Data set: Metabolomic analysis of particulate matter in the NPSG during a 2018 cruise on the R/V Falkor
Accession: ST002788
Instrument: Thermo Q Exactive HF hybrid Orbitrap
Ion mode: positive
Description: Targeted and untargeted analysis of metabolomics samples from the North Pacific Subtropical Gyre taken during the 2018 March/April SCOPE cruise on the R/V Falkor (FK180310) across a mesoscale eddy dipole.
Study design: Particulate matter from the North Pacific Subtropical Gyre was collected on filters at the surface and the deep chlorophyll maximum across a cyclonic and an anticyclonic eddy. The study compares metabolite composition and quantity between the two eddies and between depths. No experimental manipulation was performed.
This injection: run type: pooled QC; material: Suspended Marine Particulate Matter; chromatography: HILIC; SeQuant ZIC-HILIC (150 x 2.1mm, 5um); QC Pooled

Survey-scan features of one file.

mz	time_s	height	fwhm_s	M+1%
314.997	635	1.4e5	215	-
320.170	635	7.4e4	145	-
364.197	635	7.1e4	202	-
163.075	635	6.2e4	94	-
224.128	635	4.9e4	16	-
112.087	635	4.2e4	9	-
346.186	635	4.0e4	22	-
318.155	635	3.7e4	6	-
348.070	636	6.9e4	24	-
137.060	638	5.1e4	105	-
60.058	638	4.8e4	22	-
83.038	638	4.6e4	11	-
154.948	638	4.2e4	7	-
152.047	638	3.9e4	6	-
136.076	638	3.7e4	15	-
410.239	638	3.6e4	5	-
171.102	638	2.3e5	512	-
262.165	638	1.8e5	230	-
315.180	638	4.6e4	60	-
152.082	638	4.5e4	58	-
438.270	638	4.0e4	22	-
176.103	639	9.1e4	12	-
266.160	639	5.6e4	151	-
143.107	639	4.7e4	6	-
366.249	639	4.5e4	9	-
330.191	639	4.2e4	23	-
172.133	640	3.9e4	9	-
136.022	641	5.5e4	137	-
232.118	641	4.7e4	8	-
335.189	641	4.6e4	21	-
207.102	641	3.6e4	4	-
159.076	642	7.0e4	18	-
408.223	642	6.2e4	153	-
86.072	642	4.3e4	12	-
138.099	642	4.1e4	17	-
96.045	642	3.6e4	4	-
216.123	642	3.6e4	6	-
165.051	643	1.6e5	217	-
374.217	643	5.4e4	110	-
227.212	643	4.0e4	15	-
173.117	643	3.8e4	8	-
88.113	644	1.2e5	213	-
437.997	644	5.5e4	160	-
252.083	644	5.2e4	12	-
160.097	644	4.3e4	100	-
87.056	644	4.0e4	17	-
241.004	644	3.9e4	12	-
84.045	645	2.4e5	15	-
380.228	645	1.3e5	217	-
357.098	645	9.5e4	95	-
102.055	645	8.1e4	20	-
211.056	645	7.2e4	16	-
182.078	645	5.7e4	185	-
199.133	645	5.1e4	140	-
242.020	645	5.1e4	12	-
318.155	645	4.5e4	11	-
410.239	645	4.3e4	17	-
422.275	645	4.3e4	13	-
209.154	645	4.3e4	6	-
297.170	645	4.3e4	34	-
231.123	645	4.2e4	75	-
207.138	645	3.9e4	13	-
264.181	645	3.8e4	7	-
222.024	645	3.8e4	15	-
166.071	646	1.6e5	217	-
270.012	646	8.3e4	214	-
420.259	646	8.1e4	106	-
143.067	646	7.0e4	105	-
185.026	647	6.7e4	166	-
259.031	647	4.5e4	10	-
289.165	647	3.3e4	10	-
142.123	648	4.5e4	20	-
302.925	648	4.2e4	28	-
112.084	648	5.1e4	161	-
225.149	648	5.0e4	93	-
192.102	648	4.8e4	15	-
140.067	648	3.9e4	11	-
149.060	649	5.5e4	19	-
318.228	649	5.1e4	55	-
232.118	649	5.0e4	9	-
177.091	649	4.4e4	104	-
344.207	649	3.9e4	15	-
220.920	649	3.5e4	10	-
95.050	651	7.4e4	16	-
83.018	651	6.2e4	213	-
83.536	651	6.1e4	25	-
90.526	651	3.9e4	6	-
382.244	652	6.3e4	195	-
337.205	652	4.5e4	9	-
100.087	652	4.5e4	96	-
184.105	652	3.7e4	7	-
216.086	653	4.8e4	13	-
396.037	653	4.5e4	18	-
190.957	653	4.2e4	15	-
139.087	653	3.9e4	21	-
207.102	653	3.8e4	7	-
143.107	653	3.6e4	9	-
182.045	654	1.1e5	91	-
167.143	654	4.9e4	6	-
203.092	654	4.3e4	7	-
360.202	654	4.3e4	7	-
332.170	654	4.2e4	9	-
71.050	654	3.7e4	7	-
372.190	655	2.3e5	15	-
185.154	655	4.4e4	14	-
315.180	655	4.1e4	20	-
392.264	655	3.8e4	25	-
377.146	656	4.8e4	10	-
83.050	656	4.1e4	30	-
136.076	656	3.9e4	10	-
335.189	656	3.9e4	17	-
274.201	656	3.8e4	10	-
418.160	658	7.2e4	13	-
191.107	658	4.0e4	7	-
271.008	659	8.5e4	207	-
60.058	659	5.9e4	32	-
338.217	659	5.1e4	133	-
299.149	659	5.0e4	143	-
93.041	659	4.4e4	10	-
172.133	659	4.0e4	40	-
216.123	659	3.7e4	8	-
143.004	660	6.2e4	22	-
178.963	660	5.7e4	137	-
183.033	661	4.2e4	50	-
144.052	661	4.2e4	59	-
192.102	661	3.8e4	8	-
187.144	661	3.8e4	12	-
142.123	662	4.4e4	17	-
87.056	662	4.3e4	6	-
130.967	662	4.1e4	28	-
106.038	662	3.9e4	21	-
287.149	662	3.4e4	9	-
273.133	664	6.0e4	68	-
311.185	664	4.8e4	23	-
272.186	664	4.5e4	24	-
249.185	664	3.8e4	9	-
149.082	664	3.6e4	7	-
422.275	664	3.5e4	8	-
134.045	665	1.3e5	15	-
95.049	665	6.5e4	9	-
115.557	665	5.0e4	15	-
251.128	665	4.5e4	25	-
223.021	665	4.4e4	5	-
318.228	665	4.3e4	9	-
126.035	665	4.3e4	49	-
175.112	665	4.0e4	20	-
207.102	665	3.7e4	9	-
167.013	665	3.5e4	10	-
450.270	665	3.3e4	17	-
344.207	666	4.7e4	15	-
207.138	666	4.6e4	12	-
101.028	666	3.9e4	16	-
140.997	666	3.8e4	10	-
331.175	666	3.8e4	14	-
140.067	666	3.5e4	15	-
294.155	666	3.5e4	9	-
96.089	666	3.3e4	5	-
154.123	668	4.2e4	23	-
149.060	668	3.7e4	25	-
346.186	668	3.6e4	9	-
360.202	668	4.7e4	8	-
83.038	668	4.5e4	14	-
152.036	668	4.2e4	29	-
337.205	668	4.2e4	5	-
325.202	668	4.1e4	31	-
122.689	668	3.4e4	19	-
184.073	669	1.1e5	23	-
418.243	669	4.4e4	24	-
214.144	669	4.1e4	6	-
251.164	669	3.7e4	13	-
126.041	670	2.3e5	217	-
124.038	670	2.0e5	218	-
198.149	670	5.1e4	84	-
152.047	670	4.1e4	21	-
119.069	671	4.2e4	5	-
370.963	671	4.1e4	18	-
195.974	673	9.4e4	212	-
224.037	673	6.1e4	162	-
179.054	673	5.4e4	52	-
143.154	673	4.2e4	18	-
220.118	673	4.0e4	9	-
192.102	673	3.9e4	6	-
404.264	673	3.7e4	14	-
390.212	674	4.5e4	11	-
86.072	674	4.4e4	65	-
88.040	674	4.0e4	36	-
232.118	674	3.9e4	5	-
222.953	674	3.8e4	35	-
222.024	674	3.7e4	5	-
410.239	674	3.5e4	5	-
153.102	674	3.5e4	9	-
295.191	674	3.3e4	5	-
241.019	675	1.5e5	214	-
259.118	675	4.1e4	5	-
187.144	675	3.8e4	6	-
123.965	675	3.2e4	8	-
104.107	676	5.4e4	27	-
225.123	677	4.2e4	6	-
175.112	679	4.7e4	9	-
105.954	679	3.8e4	16	-
95.546	680	5.2e4	56	-
330.191	680	4.4e4	17	-
450.270	680	4.2e4	27	-
310.311	680	3.7e4	11	-
137.060	682	4.6e4	44	-
260.186	682	3.7e4	13	-
173.117	682	3.4e4	22	-
207.073	683	6.2e4	195	-
242.020	683	5.7e4	84	-
315.180	683	4.9e4	17	-
149.133	683	4.6e4	46	-
274.201	683	4.5e4	36	-
209.154	683	4.1e4	53	-
143.107	683	4.0e4	10	-
337.205	683	3.9e4	14	-
279.159	683	3.3e4	13	-
151.148	684	6.3e4	235	-
113.096	684	4.3e4	90	-
154.948	684	3.9e4	15	-
318.228	684	3.6e4	26	-
95.050	685	7.3e4	28	-
236.113	685	4.6e4	12	-
228.160	685	4.0e4	29	-
224.128	685	3.9e4	11	-
184.105	685	3.6e4	15	-
295.191	685	3.3e4	7	-
167.068	686	1.3e5	207	-
237.954	686	3.5e4	20	-
176.026	686	3.2e4	9	-
314.002	687	1.3e5	214	-
165.064	687	9.8e4	135	-
241.004	687	4.1e4	12	-
167.143	687	4.0e4	9	-
192.102	687	3.6e4	11	-
216.123	687	3.5e4	7	-
97.040	687	3.1e4	12	-
157.122	687	3.0e4	5	-
302.925	688	5.2e4	33	-
136.076	688	4.7e4	79	-
223.021	688	4.1e4	26	-
390.212	688	4.1e4	12	-
227.082	688	5.8e4	13	-
152.036	688	4.8e4	7	-
139.087	688	4.0e4	13	-
313.164	688	4.0e4	15	-
318.155	688	3.6e4	11	-
167.047	689	1.4e5	216	-
112.051	689	5.8e4	186	-
360.202	689	4.3e4	15	-
191.107	689	3.6e4	10	-
240.986	689	3.4e4	4	-
143.004	689	3.0e4	8	-
238.951	691	3.9e4	18	-
147.984	692	5.7e4	516	-
149.060	692	4.2e4	29	-
116.118	692	3.7e4	6	-
187.144	693	4.9e4	58	-
173.031	693	4.5e4	6	-
175.112	693	4.2e4	5	-
376.197	693	3.9e4	16	-
199.181	693	3.8e4	24	-
261.133	694	4.5e4	60	-
140.067	694	4.1e4	14	-
222.024	694	3.5e4	27	-
140.997	695	4.5e4	33	-
410.239	695	4.0e4	35	-
127.112	696	3.6e4	30	-
83.038	696	3.6e4	6	-
294.155	697	4.0e4	25	-
119.069	697	3.9e4	29	-
404.264	697	3.9e4	25	-
60.064	698	2.3e5	142	-
366.212	698	5.4e4	108	-
237.954	698	4.0e4	8	-
87.056	698	4.0e4	5	-
207.138	698	3.8e4	10	-
105.954	698	3.7e4	15	-
422.275	698	3.5e4	6	-
196.097	699	4.5e4	25	-
304.212	699	4.3e4	35	-
244.191	699	3.7e4	14	-
313.143	699	3.6e4	13	-
122.970	699	3.5e4	16	-
272.186	700	4.2e4	24	-
227.332	700	3.3e4	7	-
286.165	700	3.3e4	6	-
216.123	700	3.3e4	11	-
370.963	701	5.8e4	58	-
297.170	701	5.0e4	29	-
241.155	701	4.6e4	22	-
152.036	701	4.5e4	9	-
167.143	701	4.2e4	12	-
337.205	701	3.9e4	25	-
418.243	701	3.9e4	35	-
378.249	701	3.7e4	8	-
273.170	701	3.6e4	5	-
251.164	701	3.5e4	10	-
201.039	702	1.4e5	216	-
354.099	702	6.5e4	109	-
360.202	702	4.5e4	64	-
264.181	702	4.2e4	40	-
152.047	702	3.5e4	32	-
272.149	702	3.3e4	6	-
191.107	702	3.1e4	9	-
229.107	703	5.0e4	108	-
123.393	703	3.4e4	9	-
249.185	704	4.0e4	16	-
156.983	705	5.7e4	167	-
152.082	705	4.8e4	67	-
96.045	705	4.4e4	20	-
228.159	705	4.2e4	47	-
202.108	705	4.1e4	29	-
97.040	705	3.8e4	16	-
153.102	705	3.8e4	8	-
226.144	705	3.6e4	15	-
106.038	705	3.5e4	6	-
111.056	706	8.4e4	688	-
126.035	706	4.2e4	11	-
225.123	706	4.0e4	29	-
84.081	706	3.6e4	17	-
163.075	707	5.3e4	137	-
332.170	707	4.2e4	11	-
185.154	708	4.9e4	89	-
87.056	708	4.6e4	18	-
279.159	708	4.0e4	6	-
294.155	708	4.0e4	44	-
325.201	708	4.0e4	10	-
241.004	708	3.9e4	35	-
207.138	708	3.9e4	15	-
233.981	708	3.5e4	15	-
313.164	708	3.4e4	7	-
239.985	708	1.2e5	210	-
95.050	708	7.7e4	24	-
141.139	708	4.1e4	36	-
264.181	709	4.1e4	9	-
106.066	709	3.8e4	12	-
241.155	709	3.8e4	14	-
315.180	710	4.4e4	19	-
143.107	710	3.8e4	17	-
117.102	710	3.8e4	8	-
137.107	710	3.6e4	8	-
330.191	711	3.1e4	5	-
190.957	712	4.8e4	88	-
175.112	713	4.5e4	32	-
251.128	713	4.4e4	35	-
253.180	714	5.3e4	24	-
346.186	714	3.5e4	9	-
127.112	716	4.2e4	82	-
179.054	716	3.7e4	4	-
141.001	716	3.5e4	7	-
130.967	717	3.3e4	5	-
216.123	717	3.2e4	13	-
200.042	718	1.3e5	216	-
199.006	718	9.7e4	182	-
60.058	718	8.5e4	87	-
404.264	718	4.9e4	26	-
429.016	718	4.8e4	73	-
259.118	718	3.7e4	15	-
260.186	718	3.5e4	17	-
278.212	718	3.4e4	6	-
101.028	718	3.3e4	11	-
411.989	719	1.8e5	160	-
397.973	719	6.6e4	147	-
119.069	719	3.5e4	7	-
83.050	719	3.5e4	17	-
226.021	719	1.5e5	215	-
101.985	719	5.6e4	148	-
352.980	719	4.5e4	126	-
196.097	719	4.2e4	54	-
286.165	719	4.1e4	21	-
173.117	719	3.6e4	5	-
183.033	719	3.6e4	25	-
272.186	719	3.4e4	20	-
153.033	720	6.1e4	161	-
360.238	720	4.9e4	29	-
165.128	720	4.5e4	129	-
184.105	720	3.8e4	5	-
279.159	720	3.5e4	5	-
227.332	720	3.3e4	16	-
122.970	721	5.1e4	13	-
220.920	721	5.1e4	27	-
112.087	721	4.8e4	30	-
224.128	721	4.4e4	32	-
130.098	721	4.3e4	73	-
378.249	721	4.1e4	24	-
297.170	721	3.5e4	12	-
392.264	721	3.4e4	7	-
344.207	721	3.2e4	15	-
143.154	722	3.8e4	24	-
325.202	722	3.4e4	24	-
275.149	722	3.3e4	26	-
413.987	723	7.8e4	149	-
222.953	723	5.0e4	46	-
167.013	723	4.0e4	27	-
172.097	724	4.3e4	66	-
287.149	724	3.4e4	5	-
91.543	724	3.3e4	16	-
316.176	725	4.8e4	117	-
93.041	725	3.9e4	14	-
272.149	725	3.6e4	33	-
